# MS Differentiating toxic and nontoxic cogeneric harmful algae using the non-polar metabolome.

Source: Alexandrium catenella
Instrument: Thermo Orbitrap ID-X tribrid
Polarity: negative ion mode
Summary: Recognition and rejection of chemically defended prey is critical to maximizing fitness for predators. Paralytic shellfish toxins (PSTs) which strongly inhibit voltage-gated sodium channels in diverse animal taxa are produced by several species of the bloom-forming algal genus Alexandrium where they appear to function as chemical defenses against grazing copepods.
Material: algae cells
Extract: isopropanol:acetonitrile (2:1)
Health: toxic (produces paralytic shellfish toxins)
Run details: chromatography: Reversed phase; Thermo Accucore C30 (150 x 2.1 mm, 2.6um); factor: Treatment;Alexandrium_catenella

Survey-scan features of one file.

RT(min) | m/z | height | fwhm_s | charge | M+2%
11.41 | 283.001 | 9.6e4 | 19 | - | -
11.41 | 173.435 | 8.8e4 | 29 | - | -
11.42 | 646.856 | 3.9e5 | 88 | - | -
11.42 | 636.827 | 1.4e5 | 86 | - | -
11.42 | 774.799 | 9.3e4 | 83 | - | -
11.44 | 609.098 | 9.3e4 | 101 | - | -
11.47 | 442.894 | 3.0e5 | 103 | - | -
11.49 | 638.824 | 9.7e4 | 34 | - | -
11.50 | 659.071 | 1.1e5 | 13 | - | -
11.51 | 716.841 | 1.2e5 | 65 | - | -
11.53 | 512.879 | 1.2e5 | 90 | - | -
11.54 | 173.436 | 8.2e4 | 11 | - | -
11.57 | 374.906 | 2.1e5 | 104 | - | -
11.57 | 581.526 | 8.0e4 | 22 | - | -
11.61 | 306.919 | 1.6e5 | 108 | - | -
11.62 | 580.865 | 1.3e5 | 95 | - | -
11.63 | 772.802 | 1.3e5 | 84 | - | -
11.64 | 611.095 | 8.4e4 | 7 | - | -
11.65 | 578.868 | 3.8e5 | 90 | - | -
11.67 | 850.819 | 2.6e5 | 67 | - | -
11.67 | 648.853 | 1.2e5 | 78 | - | -
11.69 | 918.806 | 1.7e5 | 49 | - | -
11.69 | 719.858 | 1.0e5 | 9 | - | -
11.69 | 855.833 | 9.2e4 | 8 | - | -
11.69 | 852.816 | 8.0e4 | 21 | - | -
11.70 | 218.989 | 1.0e5 | 174 | - | -
11.70 | 351.008 | 7.7e4 | 4 | - | -
11.71 | 986.794 | 1.2e5 | 32 | - | -
11.71 | 753.852 | 1.1e5 | 7 | - | -
11.71 | 1054.781 | 9.5e4 | 9 | - | -
11.71 | 533.043 | 8.5e4 | 4 | - | -
11.72 | 787.846 | 9.5e4 | 8 | - | -
11.72 | 923.821 | 7.8e4 | 9 | - | -
11.72 | 565.011 | 7.8e4 | 7 | - | -
11.73 | 811.464 | 2.0e5 | 7 | 1 | -
11.73 | 192.989 | 1.4e5 | 10 | - | -
11.73 | 975.533 | 1.3e5 | 2 | 1 | -
11.73 | 437.023 | 1.2e5 | 9 | - | -
11.73 | 469.030 | 1.2e5 | 8 | - | -
11.73 | 276.992 | 1.1e5 | 9 | - | -
11.73 | 519.027 | 1.1e5 | 9 | - | -
11.73 | 419.032 | 1.0e5 | 11 | - | -
11.73 | 413.005 | 9.5e4 | 9 | - | -
11.73 | 368.999 | 9.4e4 | 8 | - | -
11.73 | 821.839 | 9.0e4 | 7 | - | -
11.73 | 629.024 | 8.9e4 | 7 | - | -
11.73 | 369.035 | 8.7e4 | 7 | - | -
11.73 | 501.036 | 8.6e4 | 11 | - | -
11.73 | 685.864 | 8.5e4 | 7 | - | -
11.73 | 991.808 | 8.4e4 | 4 | - | -
11.73 | 173.435 | 8.3e4 | 15 | - | -
11.73 | 383.014 | 8.2e4 | 4 | - | -
11.73 | 224.996 | 7.8e4 | 4 | - | -
11.73 | 319.002 | 7.8e4 | 9 | - | -
11.74 | 996.823 | 4.1e5 | 7 | 1 | -
11.74 | 299.099 | 2.8e5 | 9 | - | -
11.74 | 826.854 | 2.1e5 | 6 | - | -
11.74 | 341.004 | 1.8e5 | 8 | - | -
11.74 | 405.017 | 1.8e5 | 8 | - | -
11.74 | 291.008 | 1.8e5 | 8 | - | -
11.74 | 844.595 | 1.8e5 | 5 | - | -
11.74 | 355.019 | 1.7e5 | 12 | - | -
11.74 | 323.013 | 1.5e5 | 11 | - | -
11.74 | 345.104 | 1.5e5 | 7 | - | -
11.74 | 1098.804 | 1.5e5 | 4 | - | -
11.74 | 308.998 | 1.4e5 | 11 | - | -
11.74 | 455.014 | 1.4e5 | 8 | - | -
11.74 | 358.994 | 1.4e5 | 7 | - | -
11.74 | 387.026 | 1.3e5 | 11 | - | -
11.74 | 487.020 | 1.2e5 | 9 | - | -
11.74 | 1666.961 | 1.2e5 | 8 | - | -
11.74 | 583.038 | 1.1e5 | 5 | - | -
11.74 | 765.483 | 1.1e5 | 2 | - | -
11.74 | 537.018 | 1.1e5 | 7 | - | -
11.74 | 351.008 | 1.0e5 | 6 | - | -
11.74 | 242.987 | 1.0e5 | 11 | - | -
11.74 | 473.005 | 1.0e5 | 8 | - | -
11.74 | 401.005 | 1.0e5 | 11 | - | -
11.74 | 531.027 | 9.8e4 | 7 | - | -
11.74 | 385.939 | 9.7e4 | 8 | - | -
11.74 | 440.998 | 9.4e4 | 10 | - | -
11.74 | 244.986 | 9.3e4 | 9 | - | -
11.74 | 816.563 | 8.9e4 | 3 | - | -
11.74 | 740.847 | 8.8e4 | 11 | - | -
11.74 | 565.047 | 8.7e4 | 6 | - | -
11.74 | 418.996 | 8.4e4 | 12 | - | -
11.74 | 433.048 | 8.0e4 | 6 | - | -
11.74 | 194.989 | 7.8e4 | 9 | - | -
11.75 | 259.002 | 1.9e5 | 9 | - | -
11.75 | 204.989 | 1.4e5 | 7 | - | -
11.75 | 622.891 | 1.2e5 | 6 | - | -
11.75 | 451.039 | 1.1e5 | 9 | - | -
11.75 | 551.034 | 9.9e4 | 11 | - | -
11.75 | 827.356 | 9.3e4 | 3 | - | -
11.75 | 536.885 | 8.4e4 | 11 | - | -
11.75 | 303.007 | 8.2e4 | 8 | - | -
11.75 | 230.986 | 8.2e4 | 9 | - | -
11.75 | 305.023 | 8.0e4 | 9 | - | -
11.76 | 758.866 | 3.4e5 | 6 | - | -
11.76 | 690.879 | 2.8e5 | 6 | - | -
11.76 | 1132.798 | 2.5e5 | 6 | 1 | -
11.76 | 894.842 | 2.1e5 | 5 | - | -
11.76 | 1200.785 | 1.9e5 | 6 | 1 | -
11.76 | 1268.773 | 1.2e5 | 3 | - | -
11.76 | 298.996 | 8.0e4 | 2 | - | -
11.76 | 1064.810 | 3.3e5 | 7 | - | -
11.76 | 962.829 | 1.6e5 | 4 | - | -
11.76 | 1030.817 | 1.3e5 | 7 | - | -
11.76 | 1234.779 | 1.1e5 | 4 | - | -
11.76 | 1166.791 | 1.1e5 | 4 | - | -
11.76 | 273.017 | 9.5e4 | 11 | - | -
11.77 | 180.973 | 3.0e5 | 9 | - | -
11.77 | 226.995 | 1.1e5 | 7 | - | -
11.77 | 451.002 | 8.1e4 | 14 | - | -
11.78 | 808.834 | 9.9e4 | 9 | - | -
11.78 | 218.989 | 9.2e4 | 7 | - | -
11.78 | 604.871 | 8.5e4 | 11 | - | -
11.79 | 241.011 | 9.4e4 | 14 | - | -
11.79 | 479.091 | 8.4e4 | 7 | - | -
11.79 | 337.029 | 8.0e4 | 13 | - | -
11.79 | 209.004 | 8.0e4 | 11 | - | -
11.83 | 662.841 | 1.2e5 | 3 | - | -
11.83 | 458.880 | 1.0e5 | 5 | - | -
11.83 | 213.015 | 1.0e5 | 9 | - | -
11.83 | 730.829 | 9.9e4 | 3 | - | -
11.83 | 798.816 | 7.9e4 | 3 | - | -
11.84 | 594.854 | 1.1e5 | 4 | - | -
11.84 | 254.917 | 1.1e5 | 6 | - | -
11.84 | 390.892 | 9.7e4 | 5 | - | -
11.84 | 526.868 | 9.0e4 | 4 | - | -
11.85 | 159.975 | 9.8e4 | 8 | - | -
11.85 | 322.904 | 8.8e4 | 6 | - | -
11.87 | 844.595 | 2.4e5 | 2 | 1 | 19
11.87 | 811.464 | 1.4e5 | 2 | - | -
11.87 | 765.483 | 1.0e5 | 2 | 1 | -
11.87 | 816.564 | 7.6e4 | 3 | 1 | -
11.93 | 200.859 | 9.4e4 | 5 | - | -
